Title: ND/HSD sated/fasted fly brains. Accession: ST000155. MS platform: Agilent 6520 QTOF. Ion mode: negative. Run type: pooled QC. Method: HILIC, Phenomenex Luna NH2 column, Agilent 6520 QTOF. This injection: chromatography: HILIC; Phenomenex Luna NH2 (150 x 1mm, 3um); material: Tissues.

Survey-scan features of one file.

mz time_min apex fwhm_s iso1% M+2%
1040.041 0.08 4.0e4 4 29 -
1040.040 0.28 3.7e4 4 27 -
136.935 0.82 2.8e3 8 - -
1040.039 1.32 2.6e4 4 24 -
651.603 1.57 6.8e3 8 52 -
623.571 1.58 9.8e3 9 - -
595.541 1.58 5.0e3 10 - -
695.311 1.65 4.4e4 14 40 -
697.296 1.65 2.1e4 11 40 9
624.563 1.65 9.9e3 11 39 23
596.533 1.65 4.6e3 11 - -
564.344 1.67 9.2e3 11 43 11
423.326 1.67 5.6e3 8 31 -
447.134 1.67 2.8e3 12 26 -
564.539 1.68 1.4e4 6 40 19
536.509 1.68 7.7e3 6 34 24
563.550 1.68 7.4e3 6 - -
535.519 1.68 5.3e3 6 - -
580.338 1.68 4.9e3 8 38 -
591.582 1.68 3.6e3 10 61 -
336.327 1.70 2.7e4 6 23 5
600.516 1.70 1.4e4 8 55 56
205.159 1.70 1.3e4 8 15 -
339.231 1.70 6.4e3 8 - -
283.272 1.70 5.1e3 9 - -
627.558 1.70 4.0e3 14 - -
366.336 1.70 3.7e3 6 26 -
280.264 1.72 2.7e5 8 19 -
278.248 1.72 3.7e4 7 26 -
282.277 1.72 1.5e4 8 - -
572.485 1.72 9.2e3 8 53 52
599.527 1.72 8.6e3 9 - -
300.270 1.72 7.9e3 8 23 -
157.123 1.72 6.7e3 11 10 -
571.494 1.72 6.0e3 8 - -
426.358 1.72 5.2e3 10 32 -
628.554 1.72 2.9e3 12 - -
402.314 1.72 2.9e3 7 - -
671.266 1.73 8.9e3 9 40 44
186.113 1.73 6.6e3 8 12 -
292.228 1.73 5.4e3 8 22 -
323.233 1.73 5.1e3 8 - -
413.290 1.73 4.6e3 8 28 -
340.282 1.73 3.9e3 10 - -
254.248 1.73 3.3e3 9 - -
415.304 1.73 2.8e3 9 38 -
844.594 1.75 2.7e4 31 47 43
59.015 1.75 2.3e4 9 4 -
387.273 1.75 4.4e3 7 - -
332.233 1.75 3.0e3 6 32 -
816.572 1.77 3.8e4 6 50 97
842.584 1.77 3.3e4 6 46 -
840.573 1.77 1.8e4 6 53 -
356.280 1.77 1.5e4 7 26 7
354.264 1.77 1.1e4 6 24 -
473.217 1.77 6.9e3 7 37 -
341.246 1.77 5.9e3 8 22 -
377.219 1.77 4.5e3 7 23 -
790.555 1.78 1.5e4 10 43 73
814.558 1.78 1.1e4 10 50 -
788.544 1.78 5.0e3 11 47 -
838.557 1.78 2.9e3 7 56 -
794.554 1.80 3.9e3 31 35 -
1040.040 1.82 4.1e4 4 28 -
341.251 1.86 3.9e3 7 - -
742.538 1.88 3.4e4 10 46 22
740.523 1.88 3.0e4 8 41 -
726.543 1.88 2.6e4 9 47 -
714.507 1.88 2.1e4 8 41 -
738.507 1.88 1.8e4 7 44 -
716.522 1.88 1.5e4 10 39 14
712.492 1.88 9.2e3 7 43 -
687.543 1.88 8.9e3 14 - -
659.509 1.88 5.9e3 11 45 30
688.533 1.88 4.3e3 6 - -
736.492 1.88 3.7e3 5 41 -
728.558 1.90 2.5e4 12 43 16
623.571 1.97 4.6e3 23 - -
596.531 1.97 3.2e3 26 - -
565.346 1.98 2.9e3 25 27 -
625.556 1.98 2.9e3 28 - -
688.542 1.98 2.8e3 11 - -
845.597 2.02 7.8e3 28 - -
591.582 2.02 5.0e3 21 - -
821.580 2.03 5.5e3 34 45 20
563.551 2.05 8.4e3 21 - -
624.561 2.05 6.4e3 27 - -
565.541 2.05 6.0e3 21 - -
535.518 2.05 5.1e3 22 - -
580.339 2.05 4.3e3 31 - -
564.344 2.07 7.1e3 25 - -
341.247 2.07 4.9e3 28 - -
629.556 2.07 4.0e3 27 61 -
592.579 2.08 3.6e3 22 35 -
848.604 2.08 3.2e3 36 42 -
253.092 2.10 1.5e4 33 - -
423.326 2.10 6.4e3 32 - -
253.217 2.10 4.0e3 26 - -
599.527 2.12 1.2e4 29 - -
339.232 2.12 9.4e3 35 - -
337.330 2.12 7.5e3 24 - -
536.509 2.12 7.4e3 23 34 25
255.237 2.12 4.2e3 12 - -
564.539 2.13 1.6e4 21 - -
566.548 2.13 3.4e3 22 39 -
267.108 2.13 3.4e3 34 - -
366.337 2.13 3.2e3 26 41 -
699.494 2.13 3.1e3 37 55 -
572.485 2.15 9.3e3 30 59 55
276.233 2.15 4.1e3 32 - -
308.294 2.15 3.9e3 25 - -
282.277 2.16 3.3e4 28 - -
336.327 2.16 3.0e4 25 - -
600.516 2.16 2.1e4 29 58 49
445.187 2.16 2.0e4 35 - -
296.259 2.16 1.9e4 32 21 -
627.557 2.16 7.9e3 28 63 -
571.495 2.16 7.3e3 29 - -
283.277 2.16 7.2e3 34 - -
312.253 2.16 4.3e3 38 22 -
332.233 2.16 2.9e3 31 - -
278.248 2.18 7.8e4 27 - -
205.159 2.18 1.7e4 31 19 -
292.228 2.18 1.1e4 27 - -
473.218 2.18 6.5e3 35 38 -
150.933 2.18 5.8e3 34 - -
310.239 2.18 3.7e3 36 - -
150.986 2.18 2.9e3 25 - -
254.094 2.18 2.8e3 34 - -
280.264 2.20 5.8e5 26 20 -
300.270 2.20 1.6e4 28 - -
446.190 2.21 5.5e3 34 - -
377.220 2.21 3.7e3 29 32 45
393.219 2.21 2.9e3 16 - -
279.250 2.23 1.7e4 28 - -
294.243 2.23 1.3e4 34 22 -
152.930 2.23 4.6e3 32 - -
293.230 2.23 2.8e3 24 - -
254.248 2.25 9.6e3 27 - -
301.273 2.25 4.0e3 29 - -
372.278 2.25 3.6e3 39 34 -
298.259 2.28 2.8e3 30 - -
348.230 2.41 3.3e3 29 - -
421.148 2.43 5.2e3 33 - -
314.269 2.46 3.2e3 38 - -
966.998 2.48 2.2e4 17 20 -
996.011 2.48 1.4e4 18 - -
999.921 2.48 1.0e4 27 - -
1001.919 2.48 1.0e4 23 - -
982.992 2.48 9.0e3 18 23 5
956.975 2.48 5.1e3 17 - -
311.202 2.51 3.9e3 8 - -
966.001 2.55 2.9e4 18 - -
955.972 2.55 2.6e4 17 - -
957.969 2.55 8.7e3 17 - -
997.015 2.55 3.1e3 21 22 -
235.180 2.58 4.4e3 12 - -
816.568 2.61 1.9e4 5 58 -
842.579 2.61 1.4e4 8 55 -
794.551 2.61 3.5e3 7 47 31
818.578 2.63 2.1e4 5 48 38
151.039 2.63 2.0e4 11 11 -
790.555 2.63 1.1e4 6 30 -
233.154 2.63 9.7e3 5 - -
840.573 2.63 9.1e3 7 55 -
814.559 2.63 7.3e3 6 42 -
845.598 2.63 6.3e3 4 85 -
788.545 2.65 3.7e3 8 60 -
793.555 2.65 2.8e3 5 - -
578.345 2.68 2.2e4 6 29 101
176.071 2.68 9.6e3 8 13 -
582.350 2.68 9.5e3 6 27 25
433.234 2.68 4.0e3 6 32 -
576.329 2.68 2.9e3 4 29 -
552.330 2.70 1.7e4 6 29 109
556.324 2.70 9.3e3 7 26 12
407.218 2.70 3.1e3 6 20 -
192.066 2.73 3.9e3 11 - -
564.343 2.75 9.3e3 6 37 13
264.160 2.80 6.0e3 5 15 -
695.311 2.80 3.0e3 7 35 22
756.589 2.85 2.8e4 7 47 21
754.574 2.85 2.4e4 7 44 -
770.568 2.85 8.3e3 8 47 -
728.560 2.86 7.2e5 7 43 17
726.545 2.86 5.2e5 6 45 -
702.542 2.86 4.4e4 7 42 16
770.572 2.86 8.6e3 8 45 -
279.234 2.86 7.0e3 8 - -
724.525 2.86 5.3e3 7 50 -
768.553 2.86 4.5e3 7 46 -
277.217 2.86 4.2e3 7 - -
772.583 2.86 3.4e3 6 48 -
742.539 2.88 8.4e5 6 42 25
740.523 2.88 5.9e5 6 44 -
738.508 2.88 2.8e5 7 45 -
700.525 2.88 1.5e4 9 39 -
720.504 2.88 1.0e4 8 44 57
698.511 2.88 9.4e3 7 53 -
714.508 2.90 3.9e5 6 40 -
716.523 2.90 3.3e5 7 39 14
712.492 2.90 1.5e5 6 42 -
736.491 2.90 4.7e4 7 46 -
710.475 2.90 7.7e3 7 43 -
734.476 2.90 7.6e3 6 44 -
688.492 2.91 3.6e4 7 40 24
686.476 2.91 1.9e4 6 - -
660.463 2.93 4.1e3 6 - -
1040.041 2.95 4.7e4 4 28 -
580.339 3.00 4.8e3 8 43 -
281.265 3.03 2.9e3 6 - -
473.304 3.05 4.0e3 7 41 -
687.544 3.10 7.4e4 12 40 21
685.528 3.11 7.2e3 14 - -
583.366 3.13 3.7e3 10 34 17
659.513 3.16 5.0e4 13 42 23
555.335 3.16 4.6e3 10 38 16
686.530 3.16 3.3e3 14 - -
657.497 3.20 1.3e4 12 41 -
631.482 3.23 2.2e4 11 39 25
629.466 3.28 3.0e3 12 38 -
327.264 3.31 8.9e3 14 25 -
1040.040 3.36 4.4e4 4 26 4
802.557 3.43 3.9e3 17 37 15
466.329 3.45 1.7e4 12 26 6
480.308 3.46 2.9e4 12 27 6
786.563 3.46 1.4e4 12 42 21
784.548 3.46 9.8e3 13 50 -
800.543 3.48 1.5e4 13 50 -
1040.038 3.50 2.1e4 4 28 -
798.527 3.50 1.2e4 14 42 -
500.275 3.50 3.3e3 13 31 -
478.293 3.53 8.3e4 13 25 -
774.528 3.53 6.5e3 13 46 19
281.250 3.53 4.0e3 12 - -
796.512 3.55 5.4e3 13 48 -
770.503 3.55 4.0e3 11 41 -
804.399 3.55 2.9e3 11 46 17
476.278 3.58 8.4e4 14 26 -
279.233 3.58 3.4e3 14 - -
452.277 3.60 2.4e4 15 26 5
498.260 3.60 3.6e3 13 25 -
474.264 3.65 2.3e4 15 25 -
489.278 3.65 3.2e3 18 - -
450.262 3.68 4.5e4 14 25 -
473.282 3.71 8.1e3 13 - -
335.225 3.75 4.6e3 10 16 -
351.221 3.78 4.9e3 16 20 -
395.248 3.78 4.2e3 15 31 -
421.226 3.80 2.9e4 14 25 10
321.210 3.81 1.3e4 15 21 -
465.304 3.81 9.3e3 15 - -
466.315 3.81 4.1e3 12 - -
485.283 3.86 4.1e5 16 31 6
469.283 3.86 4.1e3 15 - -
451.450 3.88 5.3e3 18 40 -
337.205 3.90 1.7e4 16 20 -
773.531 3.90 1.2e4 17 - -
425.257 3.90 6.9e3 18 24 11
381.232 3.91 1.2e4 16 23 8
307.194 3.93 8.9e3 16 19 -
771.517 3.96 2.8e4 16 45 -
767.486 3.96 3.9e3 18 46 -
745.505 3.98 2.4e4 16 43 -
769.501 3.98 1.6e4 17 54 -
423.420 3.98 9.5e3 17 38 -
747.516 4.00 1.0e4 17 44 14
717.510 4.00 3.1e3 22 50 -
293.179 4.01 8.0e4 13 16 7
743.500 4.01 8.9e3 14 46 -
367.217 4.03 6.8e3 17 21 10
323.190 4.05 8.3e3 16 18 -
719.487 4.05 5.2e3 17 51 27
353.201 4.06 2.0e4 15 18 9
411.242 4.06 5.0e3 16 20 10
409.404 4.06 3.4e3 14 - -
741.522 4.06 3.1e3 56 - -
309.174 4.08 2.6e4 16 15 -
397.226 4.08 1.1e4 16 22 11
395.389 4.10 1.7e4 20 28 -
441.252 4.11 6.7e3 15 - -
349.205 4.13 3.3e3 16 27 -
279.163 4.15 1.1e4 18 15 10
339.199 4.16 3.0e4 17 22 8
381.373 4.18 5.5e3 18 33 -
393.373 4.21 8.4e3 18 33 -
265.148 4.23 1.4e5 16 14 6
439.113 4.23 3.0e3 16 - -
367.358 4.25 6.0e4 17 28 5
743.538 4.28 3.2e3 44 - -
499.148 4.30 2.8e3 19 33 -
325.184 4.31 9.9e4 19 22 7
353.342 4.36 5.5e3 17 25 -
303.200 4.38 2.2e4 20 21 8
217.030 4.38 5.7e3 82 - -
183.012 4.38 3.5e3 25 - -
311.168 4.45 9.8e4 18 20 7
339.326 4.45 4.9e4 19 26 4
485.133 4.46 3.3e3 20 30 21
276.171 4.60 7.5e3 23 - -
297.153 4.61 3.8e4 20 19 8
275.168 4.66 4.4e4 23 - -
311.295 4.66 2.0e4 21 22 -
215.032 4.66 1.6e4 84 - -
449.133 4.66 3.3e3 27 - -
277.169 4.66 3.0e3 23 - -
130.087 4.76 5.2e4 43 7 -
297.278 4.81 5.7e3 22 23 -
309.278 4.81 4.5e3 19 26 -
309.280 4.86 4.1e3 13 29 -
207.069 4.95 8.6e3 432 - -
365.264 4.96 3.5e3 17 30 -
283.264 4.98 7.6e5 21 19 2
379.251 4.98 1.8e4 22 26 15
232.924 4.98 3.1e3 25 - -
281.248 5.11 2.7e5 22 20 -
321.210 5.11 1.1e4 22 20 -
270.252 5.11 6.3e3 22 - -
377.234 5.11 5.5e3 25 37 -
1040.041 5.16 4.9e4 4 27 5
805.986 5.16 3.7e4 4 17 -
119.035 5.16 2.6e4 7 8 -
982.995 5.16 9.6e3 7 22 -
705.991 5.16 5.3e3 10 15 -
691.977 5.16 2.9e3 5 - -
269.248 5.18 3.3e4 23 - -
375.219 5.23 2.8e3 25 41 -
279.232 5.25 1.8e5 22 19 -
861.546 5.25 5.9e4 28 40 16
859.533 5.28 1.6e5 28 - -
267.232 5.28 8.8e3 23 - -
881.514 5.30 3.3e3 33 - -
255.233 5.33 5.5e5 24 17 2
860.537 5.33 7.2e4 29 - -
351.220 5.33 1.2e4 26 28 17
857.518 5.35 1.3e5 30 49 -
837.544 5.35 3.3e3 30 - -
277.217 5.38 5.2e4 25 22 -
879.499 5.41 3.0e3 35 - -
833.517 5.46 3.9e4 29 - -
835.531 5.46 1.7e4 31 43 -
855.502 5.48 3.9e4 29 48 -
854.489 5.48 4.0e3 28 - -
253.217 5.50 1.4e5 27 18 -
831.501 5.51 2.1e4 28 50 -
834.521 5.51 1.8e4 28 - -
349.205 5.51 2.9e3 28 - -
241.217 5.53 2.3e4 28 - -
853.486 5.55 6.7e3 26 - -
829.485 5.55 4.7e3 29 52 -
293.179 5.58 1.7e4 26 19 7
807.501 5.60 1.1e4 28 45 -
248.972 5.61 6.7e3 129 - -
242.220 5.63 4.0e3 30 - -
635.293 5.63 3.5e3 25 37 -
805.486 5.65 5.7e3 28 50 -
239.201 5.70 2.9e3 30 21 -
227.202 5.78 8.2e5 30 15 2
323.189 5.78 1.8e4 31 24 -
309.204 5.86 4.3e3 28 - -
341.108 5.90 4.7e4 140 - -
116.071 5.93 1.4e4 52 - -
342.112 6.00 6.9e3 136 - -
179.055 6.00 5.2e3 78 - -
447.133 6.05 4.6e3 38 27 -
225.185 6.06 8.8e3 36 - -
213.185 6.13 3.6e3 36 - -
299.258 6.30 4.2e3 39 - -
164.071 6.46 2.4e4 41 11 2
203.082 6.46 2.0e4 35 16 -
114.056 6.55 4.7e4 54 8 -
456.171 6.55 3.9e3 60 - -
199.170 6.56 1.9e4 40 15 -
380.085 6.78 2.8e3 111 - -
148.043 6.88 2.4e4 55 - -
378.088 6.88 6.0e3 113 - -
404.104 6.88 3.9e3 72 - -
363.090 6.95 6.4e3 126 - -
490.159 6.95 5.7e3 46 - -
377.085 7.00 4.1e4 114 - -
379.081 7.00 1.6e4 115 - -
401.129 7.03 2.2e4 126 20 5
1040.038 7.50 2.5e4 4 24 6
339.228 7.56 5.8e3 23 - -
171.139 7.71 7.5e3 20 - -
383.059 7.88 4.6e3 14 - -
209.094 7.90 3.1e4 13 10 -
247.043 7.93 3.0e3 129 - -
136.936 8.01 3.0e3 148 - -
154.947 8.03 1.1e4 328 - -
227.128 8.06 1.5e4 13 15 -
153.055 8.08 6.0e3 14 - -
157.123 8.13 1.5e5 12 11 1
171.012 8.23 6.5e3 12 10 -
207.011 8.30 3.9e3 12 13 -
232.923 8.31 5.1e3 109 18 18
208.934 8.33 2.9e3 84 - -
175.042 8.36 1.3e4 489 - -
267.073 8.38 4.5e3 48 17 -
172.957 8.40 1.7e4 332 - -
